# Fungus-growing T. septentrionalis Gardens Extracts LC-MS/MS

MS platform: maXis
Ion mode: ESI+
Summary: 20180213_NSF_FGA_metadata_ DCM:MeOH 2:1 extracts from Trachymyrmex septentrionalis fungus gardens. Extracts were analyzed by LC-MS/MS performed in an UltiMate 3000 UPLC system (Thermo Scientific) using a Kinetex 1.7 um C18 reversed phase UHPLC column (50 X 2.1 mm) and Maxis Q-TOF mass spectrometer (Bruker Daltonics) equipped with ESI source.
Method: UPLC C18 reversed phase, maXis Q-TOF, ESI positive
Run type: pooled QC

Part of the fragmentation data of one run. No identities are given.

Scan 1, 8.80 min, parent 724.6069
	168.0778:140
	182.0596:136
	225.0926:87
	236.1491:216
	285.8112:121
	341.2902:193
	342.2005:127
	364.3466:131
	369.2232:121
	370.2769:127
	386.2163:159
	403.0078:208
	442.0215:174
	457.3820:153
	460.3589:235
	474.3724:354
	475.3817:212
	486.3889:102
	488.3812:191
	488.4429:138
	500.4221:278
	507.3668:155
	563.4886:112
	575.5014:125
	599.4680:102
	603.5284:91
	623.4948:87
	628.4711:168
	629.4075:115
	705.4687:189
	709.6327:117
	721.4877:136
	722.6099:360
	722.7275:112
	723.0178:174
	724.6064:999

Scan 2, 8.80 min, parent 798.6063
	120.9466:80
	124.0731:124
	158.1213:84
	167.1408:95
	177.1641:85
	184.0753:999
	185.0755:143
	197.0645:88
	222.0091:121
	223.9765:91
	226.8800:91
	261.1298:87
	286.1974:91
	301.2227:104
	309.2071:85
	346.1469:85
	423.2798:102
	435.0263:120
	447.4317:104
	456.1541:88
	473.1124:87
	479.3510:83
	486.1584:95
	501.3481:91
	506.1189:107
	523.1495:82
	550.8503:113
	562.4893:90
	569.3314:85
	591.5375:88
	595.4794:110
	601.5331:95
	603.5331:95
	627.5563:107
	711.4775:94
	795.3400:109

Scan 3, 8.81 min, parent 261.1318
	107.0865:76
	156.0727:106
	164.1112:130
	178.1054:42
	202.1206:82
	233.0755:77
	233.1538:126
	261.1329:999

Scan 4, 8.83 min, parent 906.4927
	184.0722:170
	185.1554:81
	192.1393:70
	192.8746:77
	197.0694:89
	231.0867:88
	239.1079:79
	242.8641:86
	253.0627:88
	289.9793:119
	305.9822:999
	306.9840:403
	307.1477:108
	329.1618:89
	345.0028:84
	381.1588:91
	475.1346:106
	477.2197:73
	480.9786:80
	509.2204:72
	575.4997:130
	607.5743:106
	618.4028:74
	622.0486:83
	627.2531:96
	671.4663:78
	672.5131:171
	674.5487:82
	736.6274:177
	737.5825:82
	738.4813:71
	758.6040:164
	759.5939:88
	902.7227:143
	904.5479:95
	906.4806:174

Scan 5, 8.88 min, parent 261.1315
	95.0871:162
	111.0682:76
	144.0834:62
	161.0953:69
	215.1307:68
	217.1050:73
	218.0764:113
	218.1434:88
	227.0899:85
	247.1167:62
	261.1298:999

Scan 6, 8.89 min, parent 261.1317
	135.0654:121
	147.0643:92
	160.1014:207
	160.9484:49
	203.1340:127
	216.2254:41
	220.8775:110
	233.9144:106
	253.1635:57
	261.1302:999

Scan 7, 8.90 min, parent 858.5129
	106.0726:161
	151.1515:110
	158.1007:89
	166.0923:133
	171.1113:105
	182.0772:145
	184.0782:108
	265.2526:118
	267.0196:119
	283.0191:969
	284.1155:156
	289.1290:163
	315.1914:135
	325.0544:133
	341.1313:91
	365.1953:96
	370.2287:100
	371.0917:104
	431.2780:127
	502.3716:149
	519.3573:199
	522.3336:108
	575.4133:166
	577.5129:129
	578.5024:165
	595.4052:96
	670.5007:245
	685.4844:241
	686.4501:122
	686.4828:138
	698.4990:97
	699.4836:96
	759.5402:123
	772.5512:128
	856.5182:152
	858.5052:999

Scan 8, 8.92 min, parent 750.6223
	135.1108:26
	158.1450:30
	175.1107:54
	184.0678:32
	193.0845:35
	203.1311:30
	203.1733:36
	215.1765:35
	217.1974:32
	237.1519:59
	239.2306:28
	267.2786:25
	282.2736:31
	338.3105:36
	349.1401:26
	366.3764:29
	372.0955:25
	459.2520:26
	471.3946:25
	486.4101:45
	488.4031:45
	489.4025:79
	490.4023:30
	498.4140:30
	503.5112:25
	513.7940:27
	575.4949:75
	578.4863:25
	605.5755:42
	606.5540:29
	607.5669:38
	667.6342:27
	675.5597:27
	748.6242:148
	748.7628:27
	750.6306:999

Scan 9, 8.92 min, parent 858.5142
	123.1135:128
	135.0513:106
	144.0848:90
	182.0807:285
	187.1106:98
	203.0564:103
	236.1721:92
	239.2233:103
	265.9962:92
	282.9800:114
	283.0226:833
	284.0225:88
	289.1358:158
	324.0446:174
	383.1252:88
	385.1497:84
	393.1383:81
	407.2896:110
	433.2854:139
	457.3766:81
	457.4080:130
	481.3130:103
	492.3095:91
	494.3336:164
	496.3486:106
	577.5168:106
	578.5226:164
	602.9172:119
	613.4494:91
	672.5158:125
	684.4573:83
	685.5020:200
	757.5863:143
	757.7326:120
	855.7112:90
	858.5157:999

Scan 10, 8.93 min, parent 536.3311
	147.1450:95
	148.1222:119
	194.0979:155
	216.1736:123
	223.0621:144
	234.0766:172
	252.9778:89
	253.0371:384
	254.0480:108
	254.2403:117
	262.8525:178
	282.1920:119
	282.2742:640
	283.2800:110
	291.7864:142
	297.1636:174
	299.2977:153
	309.1043:721
	310.0994:231
	319.7787:176
	336.8108:221
	336.8665:172
	351.1375:83
	361.7914:123
	363.8248:148
	365.1689:999
	366.1580:142
	383.1770:91
	408.7857:229
	413.8141:142
	421.2220:121
	422.2348:138
	453.7657:140
	472.7763:89
	497.2771:208
	534.4885:89

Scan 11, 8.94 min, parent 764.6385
	135.1189:174
	162.1371:69
	164.0124:60
	165.1652:65
	184.0743:171
	222.2199:65
	236.1542:268
	236.2110:57
	239.2387:97
	247.2495:87
	265.2448:66
	295.2667:57
	327.2741:122
	337.2780:72
	441.2491:75
	475.3742:62
	480.3654:215
	481.3705:70
	482.3546:60
	498.3322:108
	498.3755:303
	499.3947:70
	500.4001:373
	501.3999:249
	502.4077:263
	503.4041:107
	575.5099:146
	576.5132:237
	577.5215:912
	578.4795:75
	578.5222:382
	579.5485:91
	673.5163:65
	674.5593:130
	762.6227:999
	764.6301:712

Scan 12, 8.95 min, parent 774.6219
	126.1381:49
	184.0758:999
	185.0772:167
	195.0012:57
	237.0554:50
	255.0704:53
	256.9729:56
	266.9165:61
	267.9940:41
	281.0522:47
	321.1861:56
	337.1028:70
	338.2856:61
	415.2133:40
	430.0960:71
	446.3087:42
	480.3603:41
	483.1710:46
	494.3282:59
	498.3780:74
	505.3322:44
	508.3502:53
	527.1112:41
	576.5529:73
	580.5430:46
	599.5027:45
	602.5178:44
	603.5300:50
	623.5392:47
	660.0308:41
	677.0278:43
	685.5497:49
	698.5292:61
	766.6036:54
	772.5970:106
	774.6282:738

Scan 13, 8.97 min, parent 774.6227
	95.0854:37
	117.0780:54
	124.9989:49
	141.1243:54
	155.0090:28
	161.1287:33
	184.0726:999
	185.0785:26
	195.0078:97
	215.1781:26
	227.1948:36
	263.2380:44
	271.1435:43
	368.2400:42
	371.0930:35
	456.3573:34
	479.1453:25
	480.3516:30
	491.3621:25
	493.3606:35
	505.3187:45
	532.0455:51
	562.4216:27
	574.4709:31
	575.4923:31
	588.4429:27
	591.5349:37
	603.5326:27
	604.5379:30
	631.5701:27
	632.5533:35
	717.4515:25
	739.4250:46
	771.2921:28
	771.7258:36
	774.6196:290

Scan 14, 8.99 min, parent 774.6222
	115.0774:49
	135.1088:41
	149.1340:67
	151.1515:50
	181.1915:36
	181.9505:48
	184.0748:999
	185.0803:61
	191.1810:65
	195.0086:68
	239.1064:65
	240.9275:49
	267.0028:52
	313.2698:58
	325.2615:34
	345.1598:33
	355.0759:69
	356.0646:43
	364.2171:46
	364.3640:33
	378.1290:40
	407.0796:50
	417.2542:56
	452.1918:34
	496.3703:34
	497.0395:37
	536.1174:36
	575.4929:36
	589.5316:39
	592.9280:51
	599.4728:47
	599.5111:37
	613.5417:45
	731.5186:49
	772.5225:45
	774.6180:840

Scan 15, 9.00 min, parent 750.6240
	97.1026:49
	99.0361:52
	119.0857:46
	137.1313:46
	184.0833:59
	185.1464:41
	191.1781:70
	236.1397:38
	237.1028:38
	238.2141:47
	241.2082:35
	261.1997:50
	262.1169:43
	265.2220:48
	265.2535:46
	272.9760:48
	319.2620:48
	375.3002:37
	411.3291:35
	415.2553:40
	482.3672:59
	488.3963:124
	489.4037:59
	491.3984:37
	493.3918:44
	498.3659:44
	499.3858:41
	558.5349:37
	577.5146:76
	606.5542:92
	633.0488:40
	659.2878:35
	706.1791:43
	748.2406:42
	748.5974:98
	750.6202:999

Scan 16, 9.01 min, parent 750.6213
	153.1277:35
	158.9573:31
	184.0701:38
	185.0831:34
	189.1634:31
	191.1528:38
	192.1743:32
	236.1518:47
	239.2367:26
	271.2681:45
	327.3034:38
	337.1672:32
	368.2867:28
	423.3871:34
	437.1870:34
	470.3803:24
	487.1880:30
	488.3980:73
	489.3065:40
	489.4058:30
	498.3701:27
	500.3831:66
	563.5187:34
	578.4683:35
	584.3436:27
	588.3645:41
	606.5599:36
	607.5502:36
	704.4852:31
	706.7000:43
	734.6086:27
	737.4480:64
	747.6793:25
	748.5281:25
	748.6241:80
	750.6214:999

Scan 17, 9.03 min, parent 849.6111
	136.0707:122
	148.1134:117
	190.1173:132
	193.0366:156
	211.0963:130
	243.1411:78
	246.0905:101
	265.0537:99
	275.1173:999
	276.1197:303
	278.0723:107
	279.0805:109
	286.9348:120
	302.1541:143
	317.2870:163
	358.2327:96
	360.2320:145
	419.9875:138
	429.2721:120
	437.3379:101
	442.4500:158
	482.1036:85
	516.1713:88
	517.0474:109
	564.4998:81
	575.5328:98
	584.5178:83
	601.5070:124
	641.4036:119
	681.5967:81
	681.8736:81
	693.4359:73
	786.5026:112
	811.4965:67
	811.5450:91
	846.5325:68

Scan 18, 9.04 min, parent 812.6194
	95.1101:135
	127.1118:96
	146.9796:94
	151.0824:79
	161.1297:77
	184.0489:89
	184.0766:999
	184.1478:67
	185.0797:102
	228.1355:69
	246.1265:56
	285.0193:112
	311.1479:72
	408.2586:100
	415.0514:52
	511.0952:60
	520.1769:81
	526.2145:58
	527.3002:62
	550.4096:78
	552.5195:81
	565.4583:95
	575.5000:67
	604.5447:56
	626.5259:78
	671.5220:110
	749.5016:68
	751.5333:53
	756.2484:56
	758.5922:84
	796.7582:52
	808.9647:120
	809.4863:100
	809.5829:98
	809.7392:60
	810.5685:54

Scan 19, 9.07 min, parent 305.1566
	118.0434:160
	195.0871:84
	202.8749:120
	203.0616:216
	305.1593:999

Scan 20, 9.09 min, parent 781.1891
	120.9603:28
	124.9991:51
	146.9635:17
	184.0720:999
	184.1177:24
	185.0812:35
	202.0553:19
	207.0663:18
	208.0079:29
	223.0738:35
	257.2117:20
	264.0874:19
	281.0516:21
	283.0397:22
	286.9958:19
	299.0602:47
	300.0731:31
	342.0115:31
	343.0056:19
	344.0107:25
	355.0691:62
	356.0683:83
	357.0620:48
	358.0671:20
	359.0227:25
	359.0861:18
	359.1023:19
	361.0334:32
	372.0917:21
	373.1236:20
	429.0876:23
	479.0489:18
	575.5053:36
	583.9101:20
	722.5773:18
	781.1868:342

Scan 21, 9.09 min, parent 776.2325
	149.0430:123
	167.0537:119
	184.0730:315
	207.0329:96
	223.0681:397
	224.0650:195
	225.0470:172
	267.0046:114
	267.9984:105
	281.0551:552
	285.0117:213
	286.0153:77
	287.0085:85
	297.0846:106
	299.0654:484
	300.0675:142
	301.0623:130
	341.0244:323
	342.0234:154
	355.0747:999
	356.0714:340
	357.0742:281
	358.0702:154
	359.0304:391
	360.0576:82
	371.1022:383
	372.1104:130
	373.0949:134
	374.0881:94
	416.0460:63
	429.0911:289
	430.0806:84
	431.0983:89
	445.1241:170
	577.5353:62
	774.6292:422

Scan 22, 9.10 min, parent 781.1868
	125.0017:60
	134.1005:23
	161.1268:19
	184.0735:999
	185.0839:47
	207.9976:120
	223.0607:23
	224.0668:44
	268.9695:20
	279.0616:21
	281.0519:44
	298.0933:31
	299.0632:55
	301.0625:27
	303.0242:23
	335.2575:23
	342.0189:28
	355.0710:44
	355.3132:22
	356.0727:75
	357.0689:100
	360.0232:49
	361.0321:40
	362.0289:18
	363.0317:26
	373.0754:20
	374.1048:34
	422.4025:18
	430.0940:41
	432.0859:23
	441.2276:22
	474.4489:24
	483.1759:22
	575.5025:25
	601.5377:23
	781.1835:407

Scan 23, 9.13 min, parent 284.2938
	107.0884:999
	174.0779:491
	175.0728:585
	175.1171:669
	192.8805:602
	200.1986:788
	201.1654:652
	213.1175:593
	215.1318:474
	236.8759:737
	242.0842:466
	244.1617:347
	282.2881:466

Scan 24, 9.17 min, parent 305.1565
	161.1372:139
	259.2517:99
	270.9385:114
	282.1849:69
	303.1421:171
	305.1544:999

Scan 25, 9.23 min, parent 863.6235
	123.0045:119
	191.1648:116
	192.1622:121
	235.9726:115
	239.2365:151
	263.2363:218
	280.2660:177
	283.0225:262
	284.0215:110
	289.1329:999
	300.1433:110
	303.1584:149
	341.3168:200
	375.1241:127
	395.3124:119
	400.0380:113
	408.2935:149
	409.2936:112
	418.3027:127
	444.2833:112
	492.1486:118
	504.3576:105
	575.5048:226
	578.5276:107
	596.2844:141
	597.4804:152
	598.4894:110
	605.2910:113
	686.4917:170
	695.4559:209
	696.4598:149
	697.4652:113
	819.3718:126
	859.5267:232
	860.5322:140
	861.5253:176

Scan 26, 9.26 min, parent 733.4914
	162.1105:38
	162.9794:25
	163.1521:24
	221.0201:29
	222.1714:23
	230.0969:21
	236.1548:56
	435.8905:30
	456.3655:64
	456.3909:44
	457.3745:29
	468.2363:28
	469.2136:29
	472.3394:24
	474.3788:999
	475.3796:103
	476.3869:24
	480.3666:220
	481.3506:21
	498.3792:360
	499.3757:66
	544.3809:24
	575.4976:163
	575.5662:28
	576.5032:47
	577.4502:28
	577.5212:72
	588.5873:26
	590.4804:21
	590.5175:22
	592.5312:42
	601.0397:21
	621.0086:23
	685.4617:29
	690.4290:35
	733.4888:43

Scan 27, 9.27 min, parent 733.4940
	123.0823:37
	162.1062:56
	184.0758:53
	236.1477:62
	271.1490:22
	325.2517:29
	339.3295:25
	436.3796:24
	456.3666:69
	457.2931:44
	457.3699:23
	468.1803:39
	474.1822:28
	474.3803:999
	474.4898:28
	475.2365:33
	475.3844:122
	480.3691:69
	481.3417:27
	488.9990:24
	498.3807:385
	499.3822:41
	546.6954:27
	562.9943:24
	564.4535:23
	575.4988:63
	576.5054:75
	577.5347:24
	590.4641:33
	591.5234:31
	600.5109:28
	631.6722:33
	691.6187:23
	731.0734:23

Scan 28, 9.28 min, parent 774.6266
	117.9600:97
	184.0741:999
	195.0106:111
	222.0350:94
	239.2274:51
	263.2310:70
	268.2022:120
	296.2641:48
	297.1786:43
	337.2689:55
	351.2773:72
	353.3056:69
	355.0644:77
	355.2312:82
	359.0315:112
	398.8295:74
	431.0981:41
	431.2270:68
	437.8396:52
	438.2000:59
	446.4390:69
	478.8730:107
	490.2931:73
	494.3836:44
	508.3551:71
	575.5019:96
	576.5010:95
	577.5054:88
	589.5389:58
	686.5334:55
	729.5234:42
	732.6162:77
	739.6306:69
	770.7496:52
	770.9955:82
	774.6227:723

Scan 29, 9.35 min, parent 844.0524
	172.1059:115
	179.1478:139
	181.0517:123
	223.2390:113
	229.1434:236
	229.2013:102
	251.0025:85
	267.0048:146
	319.2143:96
	419.2989:156
	435.0421:94
	449.2143:99
	461.3329:83
	490.4671:139
	511.1757:63
	521.1263:76
	566.1949:80
	573.9810:96
	576.5103:116
	603.5479:97
	641.0750:89
	677.2941:70
	683.4590:83
	687.3250:64
	758.5912:193
	760.5798:94
	765.4786:101
	787.6080:85
	793.4988:87
	801.3427:92
	804.3823:70
	807.5483:129
	840.8875:83
	841.0829:175
	841.1638:165
	844.0598:999

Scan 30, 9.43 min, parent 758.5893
	113.0498:80
	119.1028:76
	184.0433:95
	184.0766:307
	185.0789:74
	235.1328:62
	236.1407:135
	247.1538:72
	313.2767:70
	343.2537:91
	349.2786:66
	376.3000:67
	391.2779:127
	393.3079:90
	417.3146:105
	438.2947:107
	475.0058:68
	496.3635:66
	498.4043:73
	500.3986:216
	516.3557:77
	575.5181:175
	587.4948:66
	671.5250:999
	671.6387:82
	672.5238:656
	672.6201:92
	673.5334:397
	674.5663:80
	684.5562:261
	685.5568:104
	686.5660:95
	699.5728:83
	756.4964:118
	756.9994:105
	758.5904:431
